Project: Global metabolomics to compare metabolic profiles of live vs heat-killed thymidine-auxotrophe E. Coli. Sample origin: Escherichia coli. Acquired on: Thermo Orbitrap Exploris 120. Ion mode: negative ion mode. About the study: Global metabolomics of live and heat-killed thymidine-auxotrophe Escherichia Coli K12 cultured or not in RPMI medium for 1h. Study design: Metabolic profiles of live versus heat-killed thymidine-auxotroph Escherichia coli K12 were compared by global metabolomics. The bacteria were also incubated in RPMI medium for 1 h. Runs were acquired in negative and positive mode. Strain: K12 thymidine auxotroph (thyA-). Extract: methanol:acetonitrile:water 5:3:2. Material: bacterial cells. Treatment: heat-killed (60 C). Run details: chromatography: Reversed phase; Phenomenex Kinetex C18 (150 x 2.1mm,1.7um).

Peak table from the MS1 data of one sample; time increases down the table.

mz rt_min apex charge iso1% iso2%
338.930 0.71 6.0e4 - - -
159.939 0.71 1.8e5 - - -
190.955 0.71 1.4e5 - - -
272.958 0.71 1.3e5 - - -
354.961 0.71 9.3e4 - - -
158.941 0.71 5.5e4 - - -
234.976 0.72 7.2e5 - - -
162.931 0.72 6.5e4 - - -
238.913 0.72 1.3e5 - - -
117.929 0.73 1.9e5 - - -
100.986 0.73 6.7e4 - - -
118.927 0.73 5.5e4 - - -
162.960 0.73 5.3e4 - - -
270.942 0.73 5.3e4 - - -
195.906 0.74 1.2e5 - - -
177.968 0.74 3.3e5 - - -
94.981 0.75 9.6e4 - - -
103.040 0.76 2.2e5 - - -
114.934 0.76 9.1e4 - - -
96.970 0.77 4.2e5 - - -
98.025 0.77 5.0e4 - - -
174.955 0.78 1.7e5 - - -
115.040 0.78 9.0e4 - - -
117.929 0.78 1.9e5 - - -
127.001 0.81 4.6e5 - - -
135.895 0.81 6.6e4 - - -
103.040 0.81 2.3e5 - - -
83.025 0.82 2.4e5 - - -
134.895 0.82 5.6e5 - - -
174.992 0.83 7.6e4 - - -
117.929 0.83 2.0e5 - - -
156.895 0.83 1.4e5 - - -
158.893 0.83 9.1e4 - - -
143.916 0.83 7.9e4 - - -
121.030 0.83 7.3e4 - - -
188.972 0.83 1.1e5 - - -
96.970 0.84 2.8e5 - - -
98.025 0.84 8.2e4 - - -
193.963 0.84 5.5e4 - - -
134.895 0.85 5.3e5 - - -
112.986 0.86 1.9e5 - - -
159.894 0.86 1.5e5 - - -
120.032 0.86 3.3e5 - - -
328.045 0.86 1.1e5 1 12 -
194.906 0.87 2.5e5 - - -
120.032 0.88 3.4e5 - - -
188.972 0.88 1.2e5 1 6 -
114.934 0.88 8.8e4 - - -
112.015 0.89 8.1e4 - - -
127.001 0.89 3.8e5 - - -
158.893 0.90 9.2e4 - - -
121.030 0.90 6.8e4 - - -
83.025 0.91 2.6e5 1 4 -
68.014 0.91 1.4e5 - - -
75.009 0.91 1.3e5 - - -
98.025 0.91 8.6e4 - - -
112.986 0.91 2.0e5 - - -
127.001 0.92 3.8e5 - - -
120.032 0.92 3.4e5 - - -
156.895 0.92 1.3e5 - - -
158.893 0.92 9.0e4 - - -
115.040 0.92 8.5e4 - - -
127.001 0.93 3.8e5 - - -
116.972 0.93 1.3e5 - - -
83.025 0.93 2.5e5 - - -
103.040 0.93 2.2e5 - - -
101.024 0.95 1.3e5 1 6 -
120.032 0.96 3.3e5 - - -
121.030 0.97 7.4e4 - - -
103.040 0.97 2.3e5 - - -
188.972 0.98 1.2e5 - - -
98.025 0.98 9.4e4 - - -
83.025 0.99 2.9e5 - - -
112.986 0.99 2.1e5 - - -
120.032 1.00 3.5e5 - - -
68.014 1.00 1.3e5 - - -
121.030 1.00 7.3e4 - - -
103.040 1.00 2.4e5 - - -
174.955 1.00 2.0e5 - - -
118.927 1.00 5.1e4 - - -
176.950 1.01 8.4e4 - - -
102.957 1.01 7.5e4 - - -
188.972 1.01 1.2e5 - - -
117.929 1.02 1.9e5 - - -
160.893 1.02 1.7e5 - - -
143.916 1.02 1.1e5 - - -
238.870 1.02 7.8e4 - - -
101.024 1.02 1.4e5 - - -
98.025 1.02 9.2e4 - - -
158.893 1.02 8.4e4 - - -
120.032 1.03 3.4e5 - - -
194.906 1.03 2.1e5 - - -
83.025 1.04 2.9e5 1 4 -
156.895 1.04 1.4e5 - - -
109.041 1.04 5.6e4 - - -
194.906 1.06 2.1e5 - - -
83.025 1.06 2.7e5 - - -
117.929 1.06 1.8e5 - - -
101.024 1.06 1.2e5 - - -
156.895 1.06 1.2e5 - - -
115.040 1.07 9.2e4 - - -
127.001 1.08 3.6e5 - - -
83.025 1.08 2.6e5 - - -
112.986 1.08 1.8e5 - - -
120.032 1.09 3.4e5 - - -
101.024 1.09 1.2e5 - - -
194.906 1.10 2.1e5 - - -
156.895 1.10 1.3e5 - - -
134.895 1.10 3.4e5 - - -
112.986 1.10 1.9e5 - - -
117.929 1.10 1.6e5 - - -
68.014 1.10 1.3e5 - - -
98.025 1.10 8.8e4 - - -
158.893 1.10 8.4e4 - - -
121.030 1.10 7.8e4 - - -
112.015 1.11 9.3e4 - - -
188.972 1.11 1.3e5 - - -
112.999 1.11 1.2e5 - - -
120.032 1.12 3.4e5 - - -
103.040 1.12 2.1e5 - - -
112.986 1.12 2.0e5 - - -
134.895 1.13 5.2e5 - - -
194.906 1.13 2.2e5 - - -
160.977 1.13 5.3e4 - - -
177.968 1.14 4.2e5 - - -
121.030 1.14 7.8e4 - - -
134.895 1.14 3.7e5 - - -
121.016 1.14 1.4e5 - - -
156.895 1.14 1.3e5 - - -
98.025 1.15 1.0e5 - - -
158.893 1.15 8.1e4 - - -
118.927 1.16 5.1e4 - - -
117.929 1.17 1.9e5 - - -
194.906 1.17 2.0e5 - - -
89.024 1.17 1.5e5 1 4 -
156.895 1.17 1.3e5 - - -
161.894 1.17 1.0e5 - - -
120.032 1.18 3.5e5 - - -
103.040 1.19 1.9e5 - - -
112.999 1.19 1.2e5 - - -
83.025 1.19 3.1e5 - - -
158.893 1.19 8.5e4 - - -
109.041 1.19 6.3e4 - - -
68.014 1.19 1.6e5 - - -
103.040 1.20 1.9e5 - - -
188.972 1.21 1.3e5 - - -
98.025 1.21 1.0e5 - - -
194.906 1.22 2.0e5 - - -
101.024 1.22 1.3e5 - - -
103.040 1.22 1.9e5 1 7 -
156.895 1.23 1.3e5 - - -
194.906 1.23 1.9e5 - - -
112.986 1.24 1.9e5 - - -
121.030 1.24 7.7e4 - - -
216.854 1.24 5.1e4 - - -
112.015 1.24 9.1e4 - - -
158.893 1.24 8.8e4 - - -
207.942 1.24 7.4e4 - - -
94.981 1.25 8.5e4 - - -
118.927 1.25 6.4e4 - - -
188.972 1.27 1.3e5 - - -
112.986 1.28 1.8e5 - - -
89.024 1.28 1.4e5 - - -
114.934 1.28 8.6e4 - - -
109.041 1.28 5.2e4 - - -
103.040 1.28 2.1e5 - - -
121.030 1.29 8.1e4 - - -
134.895 1.30 3.0e5 - - -
156.895 1.30 1.4e5 - - -
158.893 1.30 8.4e4 - - -
127.001 1.31 3.6e5 - - -
83.025 1.31 3.2e5 1 4 -
75.009 1.31 1.4e5 - - -
68.014 1.31 1.4e5 - - -
98.025 1.31 1.0e5 - - -
97.041 1.31 5.3e4 - - -
85.004 1.31 5.1e4 - - -
240.871 1.31 1.1e5 - - -
103.040 1.32 2.0e5 - - -
121.030 1.32 8.0e4 - - -
174.955 1.33 2.2e5 - - -
112.986 1.33 2.1e5 - - -
117.929 1.33 1.8e5 - - -
89.024 1.33 1.4e5 - - -
112.015 1.34 9.0e4 - - -
112.999 1.35 1.0e5 - - -
116.972 1.36 1.1e5 - - -
158.893 1.36 8.6e4 - - -
120.032 1.36 3.0e5 - - -
121.030 1.36 7.6e4 - - -
98.025 1.37 9.2e4 - - -
163.953 1.37 8.4e4 - - -
83.025 1.37 2.7e5 - - -
89.024 1.37 1.5e5 - - -
188.972 1.37 1.1e5 1 7 -
116.972 1.39 1.1e5 - - -
83.025 1.40 2.7e5 - - -
117.929 1.40 1.7e5 - - -
98.025 1.40 9.2e4 - - -
156.895 1.41 1.3e5 - - -
